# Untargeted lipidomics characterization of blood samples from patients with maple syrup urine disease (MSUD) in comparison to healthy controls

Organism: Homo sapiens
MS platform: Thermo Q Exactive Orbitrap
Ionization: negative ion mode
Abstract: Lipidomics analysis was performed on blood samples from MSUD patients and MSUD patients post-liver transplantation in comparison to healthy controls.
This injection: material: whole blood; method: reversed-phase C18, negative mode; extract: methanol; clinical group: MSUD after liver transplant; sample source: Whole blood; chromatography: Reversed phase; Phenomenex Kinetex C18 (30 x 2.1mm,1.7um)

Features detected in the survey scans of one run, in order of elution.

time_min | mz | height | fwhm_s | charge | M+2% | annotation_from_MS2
3.52 | 936.7063 | 3.8e5 | 5 | 1 | - |
3.52 | 705.5696 | 2.3e5 | 4 | - | - |
3.52 | 903.7205 | 2.1e5 | 5 | 1 | - |
3.52 | 858.6381 | 2.0e5 | 4 | - | - |
3.52 | 825.6855 | 1.9e5 | 4 | 1 | - |
3.52 | 218.4288 | 1.9e5 | 7 | - | - |
3.55 | 651.6050 | 1.9e6 | 4 | - | - |
3.55 | 849.6629 | 1.6e6 | 5 | 1 | 34 |
3.55 | 876.6797 | 1.0e6 | 6 | - | - |
3.55 | 666.6047 | 8.4e5 | 6 | 1 | 17 |
3.55 | 955.7098 | 8.3e5 | 6 | 1 | 20 |
3.55 | 722.6310 | 5.1e5 | 4 | 1 | - |
3.55 | 912.7063 | 3.4e5 | 4 | 1 | - |
3.55 | 739.5886 | 3.3e5 | 5 | 1 | - |
3.55 | 928.7026 | 2.9e5 | 3 | - | - |
3.55 | 605.4460 | 2.2e5 | 17 | - | - |
3.56 | 887.7228 | 5.2e6 | 5 | 1 | 16 |
3.56 | 692.6200 | 3.8e6 | 5 | 1 | - |
3.56 | 620.5980 | 1.7e6 | 4 | 1 | - |
3.56 | 736.6475 | 1.3e6 | 5 | - | - |
3.56 | 718.6367 | 3.7e5 | 4 | 1 | - |
3.56 | 655.5522 | 3.7e5 | 3 | - | - |
3.56 | 1449.9786 | 3.3e5 | 5 | - | - |
3.56 | 917.7338 | 2.2e5 | 5 | 1 | - |
3.56 | 813.6876 | 2.1e5 | 3 | - | - |
3.56 | 863.6759 | 1.9e5 | 7 | - | - |
3.56 | 750.6606 | 1.8e5 | 5 | 1 | - |
3.58 | 706.6358 | 7.8e7 | 4 | 1 | - |
3.58 | 680.6201 | 1.7e7 | 4 | 1 | 18 |
3.58 | 646.6139 | 8.4e6 | 4 | 1 | - | C42H80NO3-
3.58 | 709.6101 | 7.3e6 | 4 | 1 | - |
3.58 | 682.5912 | 6.7e6 | 4 | 1 | 39 |
3.58 | 732.6515 | 3.7e6 | 4 | 1 | - |
3.58 | 656.5763 | 1.4e6 | 4 | 1 | 34 |
3.58 | 810.6387 | 8.8e5 | 4 | 1 | - |
3.58 | 784.6222 | 7.8e5 | 4 | 1 | 27 |
3.58 | 672.6285 | 3.1e5 | 2 | - | - |
3.58 | 902.8529 | 2.7e5 | 4 | - | - |
3.58 | 862.6918 | 2.5e5 | 3 | - | - |
3.58 | 687.5568 | 2.1e5 | 4 | - | - |
3.58 | 776.6773 | 2.1e5 | 4 | - | - |
3.58 | 760.6064 | 2.0e5 | 5 | - | - |
3.58 | 958.7899 | 1.8e5 | 4 | - | - |
3.59 | 724.6467 | 2.7e6 | 4 | 1 | - | C44H86NO6-
3.59 | 664.6250 | 1.3e6 | 4 | 1 | - |
3.59 | 726.6612 | 1.1e6 | 4 | 1 | - |
3.59 | 914.7214 | 6.7e5 | 4 | 1 | - |
3.59 | 617.4823 | 6.2e5 | 14 | 1 | 15 |
3.59 | 827.6992 | 4.1e5 | 4 | 1 | - |
3.59 | 938.7221 | 2.7e5 | 6 | 1 | - |
3.59 | 836.6531 | 2.0e5 | 4 | 1 | - |
3.59 | 947.7542 | 2.0e5 | 4 | 1 | - |
3.59 | 964.7370 | 1.8e5 | 4 | 1 | - |
3.60 | 901.7383 | 1.2e7 | 4 | 1 | 16 |
3.60 | 694.6359 | 3.5e6 | 4 | 1 | 20 |
3.60 | 720.6514 | 1.1e6 | 3 | 1 | - |
3.60 | 877.6884 | 9.2e5 | 8 | 1 | 42 |
3.60 | 930.7168 | 8.3e5 | 4 | 1 | - | PC 42:1, C50H98NO8P [M+CH3COO]-
3.60 | 904.7084 | 7.5e5 | 3 | 1 | 17 |
3.60 | 697.6107 | 6.6e5 | 3 | 1 | - |
3.60 | 700.6017 | 5.5e5 | 3 | - | - |
3.60 | 670.5919 | 5.3e5 | 2 | 1 | - |
3.60 | 727.6208 | 3.7e5 | 3 | 1 | - |
3.60 | 634.6143 | 3.6e5 | 3 | 1 | - |
3.60 | 983.7429 | 3.1e5 | 4 | 1 | - |
3.61 | 956.7323 | 3.5e5 | 3 | 1 | - |
3.62 | 708.6515 | 3.9e7 | 3 | 1 | 15 |
3.62 | 711.6264 | 5.6e6 | 3 | 1 | 13 |
3.62 | 684.6074 | 5.6e6 | 3 | 1 | 37 |
3.62 | 734.6672 | 4.1e6 | 3 | 1 | - |
3.62 | 648.6295 | 3.8e6 | 3 | 1 | 12 |
3.62 | 737.6457 | 5.8e5 | 7 | - | - |
3.62 | 808.6135 | 5.7e5 | 3 | 1 | - |
3.62 | 738.6644 | 5.4e5 | 2 | - | - |
3.62 | 904.8704 | 2.3e5 | 3 | 1 | 19 |
3.62 | 960.8064 | 2.1e5 | 3 | 1 | 27 |
3.62 | 974.8219 | 1.9e5 | 3 | 1 | 25 |
3.63 | 692.6567 | 1.4e6 | 3 | 1 | - |
3.63 | 666.6405 | 4.8e5 | 3 | 1 | - |
3.63 | 674.6446 | 3.6e5 | 3 | 1 | - |
3.63 | 812.6530 | 2.9e5 | 6 | 1 | - |
3.64 | 723.5949 | 1.8e5 | 2 | - | - |
3.66 | 722.6674 | 1.2e6 | 4 | 1 | 23 |
3.66 | 686.6234 | 4.6e5 | 3 | 1 | - |
3.66 | 916.7377 | 3.8e5 | 4 | 1 | 14 |
3.66 | 890.7237 | 2.0e5 | 3 | 1 | - |
3.66 | 752.6776 | 1.8e5 | 6 | - | - |
3.66 | 932.7313 | 1.0e6 | 4 | 1 | 18 |
3.66 | 958.7474 | 5.5e5 | 4 | 1 | - | PC 44:1, C52H102NO8P [M+CH3COO]-
3.66 | 931.7621 | 2.1e5 | 3 | - | - |
3.68 | 676.6608 | 2.5e5 | 3 | 1 | 19 |
3.69 | 736.6831 | 2.8e6 | 3 | 1 | 23 |
3.69 | 694.6724 | 1.7e6 | 3 | 1 | - |
3.69 | 739.6581 | 5.8e5 | 3 | 1 | - |
3.72 | 701.5947 | 1.6e6 | 11 | - | - |
3.72 | 703.5984 | 2.8e5 | 11 | 1 | - |
3.72 | 641.5728 | 2.2e5 | 11 | 1 | 14 |
3.72 | 960.7627 | 1.9e5 | 3 | 1 | - |
3.77 | 715.6105 | 4.9e5 | 12 | 1 | 19 |
3.77 | 785.6707 | 2.5e5 | 16 | 1 | - |
3.79 | 887.6901 | 2.3e5 | 3 | 1 | - |
3.80 | 913.7064 | 2.9e5 | 3 | 1 | - |
3.81 | 863.6909 | 2.0e5 | 3 | 1 | - |
3.81 | 940.7249 | 1.9e5 | 4 | - | - |
3.83 | 889.7064 | 6.3e5 | 3 | 1 | - |
3.83 | 913.7511 | 2.2e5 | 3 | 1 | - |
3.83 | 915.7201 | 5.1e5 | 3 | - | - |
3.83 | 916.7257 | 4.9e5 | 3 | - | - |
3.83 | 942.7400 | 2.3e5 | 4 | 1 | - |
3.83 | 939.7666 | 2.0e5 | 3 | 1 | - |
3.87 | 891.7224 | 1.1e6 | 2 | 1 | 48 |
3.87 | 917.7355 | 6.7e5 | 4 | - | - |
3.87 | 918.7412 | 6.7e5 | 2 | - | - |
3.87 | 915.7663 | 4.6e5 | 4 | 1 | - |
3.87 | 941.7816 | 3.4e5 | 3 | 1 | - |
3.87 | 920.7428 | 1.9e5 | 2 | - | - |
3.87 | 944.7553 | 2.3e5 | 3 | 1 | - |
3.88 | 146.9648 | 2.6e5 | 9 | - | - |
3.88 | 287.9944 | 2.0e5 | 70 | - | - |
3.88 | 239.0775 | 1.9e5 | 19 | - | - |
3.88 | 171.1381 | 1.9e5 | 70 | - | - |
3.88 | 201.0762 | 1.8e5 | 14 | - | - |
3.89 | 917.7815 | 5.3e5 | 3 | 1 | 12 |
3.89 | 184.0971 | 3.2e5 | 68 | 1 | - |
3.91 | 893.7378 | 7.1e5 | 3 | 1 | 45 |
3.91 | 920.7567 | 5.1e5 | 3 | 1 | 27 |
3.91 | 919.7470 | 4.9e5 | 5 | - | - |
3.91 | 943.7966 | 3.1e5 | 3 | 1 | - |
3.94 | 311.1689 | 5.9e6 | 62 | 1 | 5 | C17H27O3S-
3.94 | 325.1845 | 5.7e6 | 62 | - | - | C18H29O3S-
3.94 | 339.2001 | 3.7e6 | 62 | 1 | 5 | C19H31O3S-
3.94 | 297.1531 | 1.9e6 | 62 | 1 | - | C16H25O3S-
3.94 | 293.1796 | 2.1e5 | 62 | - | - |
3.96 | 327.1803 | 2.6e5 | 63 | - | - |
3.98 | 283.2643 | 4.7e6 | 67 | 1 | - |
3.98 | 389.3096 | 3.8e6 | 51 | 1 | 3 |
3.98 | 326.1879 | 1.1e6 | 62 | 1 | - |
3.98 | 305.1975 | 5.9e5 | 77 | - | - |
3.98 | 265.1480 | 5.7e5 | 63 | 1 | - |
3.98 | 365.2186 | 2.9e5 | 66 | - | - |
3.98 | 166.9927 | 1.8e5 | 84 | - | - |
4.02 | 134.8934 | 1.8e5 | 23 | - | - |
4.21 | 209.9486 | 3.2e5 | 46 | - | - |
4.69 | 321.0829 | 2.2e5 | 36 | 1 | - |
4.71 | 235.9735 | 4.8e5 | 71 | 1 | 5 |
4.72 | 201.0250 | 1.7e6 | 5 | 1 | 15 |
4.72 | 217.0028 | 1.5e6 | 4 | 1 | 1 |
4.72 | 146.9649 | 1.9e5 | 5 | - | - |
4.73 | 234.9758 | 1.2e6 | 5 | 1 | 40 |
4.75 | 141.0157 | 3.0e6 | 8 | 1 | 1 |
4.75 | 223.0199 | 2.5e5 | 3 | 1 | - |
4.75 | 305.0236 | 2.1e5 | 4 | 1 | - |
4.76 | 158.9745 | 9.6e5 | 11 | 1 | 3 |
4.76 | 329.2886 | 2.0e5 | 5 | 1 | - |
4.83 | 810.5299 | 4.3e5 | 7 | 1 | 23 |
